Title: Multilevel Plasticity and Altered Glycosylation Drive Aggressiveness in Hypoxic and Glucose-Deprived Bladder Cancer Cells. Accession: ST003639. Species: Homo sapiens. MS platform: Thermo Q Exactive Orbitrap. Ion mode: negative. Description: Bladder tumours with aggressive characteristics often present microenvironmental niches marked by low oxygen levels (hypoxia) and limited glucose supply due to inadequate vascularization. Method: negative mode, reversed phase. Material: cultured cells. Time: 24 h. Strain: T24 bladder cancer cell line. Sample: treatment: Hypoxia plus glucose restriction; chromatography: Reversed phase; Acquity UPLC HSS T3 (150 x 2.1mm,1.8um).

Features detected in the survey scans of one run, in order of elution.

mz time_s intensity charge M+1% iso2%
529.2914 381 2.3e5 - - -
502.2725 381 2.2e5 - - -
243.1971 381 1.7e5 - - -
658.2323 381 1.3e5 - - -
375.8166 381 6.7e4 - - -
168.9312 381 6.4e4 - - -
144.9588 381 5.5e4 - - -
193.8770 383 1.6e5 - - -
187.8539 383 1.0e5 - - -
186.8733 383 6.8e4 - - -
191.8622 383 6.1e4 - - -
469.3662 384 1.8e5 - - -
448.2485 384 1.2e5 - - -
449.1516 384 1.0e5 - - -
442.3190 384 8.7e4 - - -
189.8437 384 6.6e4 - - -
253.2180 385 1.3e5 - - -
156.8949 385 1.1e5 - - -
343.2137 385 8.3e4 - - -
317.8313 385 5.0e4 - - -
279.1611 387 5.5e5 1 21 -
174.9424 387 1.2e5 - - -
449.8490 387 8.2e4 - - -
371.8705 387 6.8e4 - - -
211.1342 388 3.8e5 - - -
431.1855 388 2.5e5 - - -
176.9613 388 2.0e5 - - -
536.3014 388 8.1e4 - - -
389.8928 388 7.5e4 - - -
201.1496 389 1.7e5 - - -
159.9816 389 8.1e4 - - -
100.9525 389 6.5e4 - - -
173.9572 389 5.8e4 - - -
169.9071 389 4.9e4 - - -
195.1390 391 4.5e5 - - -
321.9060 391 4.3e5 - - -
474.2641 391 1.6e5 - - -
241.1451 391 1.4e5 - - -
235.1708 391 1.3e5 - - -
257.9979 391 1.0e5 - - -
305.9185 391 8.7e4 - - -
296.9826 391 6.0e4 - - -
148.9492 392 3.1e5 - - -
336.8808 392 2.0e5 - - -
174.9483 392 1.2e5 - - -
174.9681 392 1.2e5 - - -
447.1359 392 1.2e5 - - -
195.9391 392 8.8e4 - - -
308.9081 392 7.8e4 - - -
326.9049 392 5.6e4 - - -
215.8807 393 6.4e5 1 12 -
195.8552 393 4.8e5 - - -
192.9588 393 3.8e5 - - -
148.9667 393 2.1e5 - - -
292.8977 393 9.2e4 - - -
208.8721 393 8.4e4 - - -
362.8748 393 6.7e4 - - -
165.0404 393 6.6e4 - - -
272.9599 393 5.4e4 - - -
598.1898 395 2.5e5 - - -
566.2522 395 1.8e5 - - -
463.1672 395 1.4e5 - - -
214.8981 395 9.9e4 - - -
149.8867 395 8.9e4 - - -
208.9536 395 5.9e4 - - -
788.5495 395 5.7e4 - - -
459.2042 396 6.4e5 1 29 -
227.1656 396 1.4e5 - - -
187.8521 396 1.2e5 - - -
310.0161 397 6.1e5 - - -
302.0577 397 4.8e5 - - -
433.0129 397 4.6e5 - - -
271.1047 397 4.3e5 - - -
304.0724 397 4.3e5 - - -
337.0352 397 3.9e5 - - -
320.0448 397 3.8e5 - - -
282.9971 397 3.3e5 - - -
417.0410 397 3.2e5 - - -
293.0259 397 3.2e5 - - -
353.0372 397 2.7e5 - - -
603.3075 397 2.5e5 - - -
576.2883 397 2.3e5 - - -
277.0533 397 2.2e5 - - -
355.0698 397 2.2e5 - - -
312.0131 397 2.0e5 - - -
371.0425 397 1.9e5 - - -
284.9941 397 1.6e5 - - -
450.0033 397 1.5e5 - - -
271.1924 397 1.4e5 - - -
432.0157 397 1.4e5 - - -
420.9899 397 1.2e5 - - -
498.9680 397 1.2e5 - - -
422.9836 397 1.1e5 - - -
434.0306 397 1.1e5 - - -
401.0628 397 1.0e5 - - -
187.9294 397 9.6e4 - - -
90.0267 397 9.1e4 - - -
144.1105 397 7.6e4 - - -
136.0622 397 7.2e4 - - -
310.9032 397 6.6e4 - - -
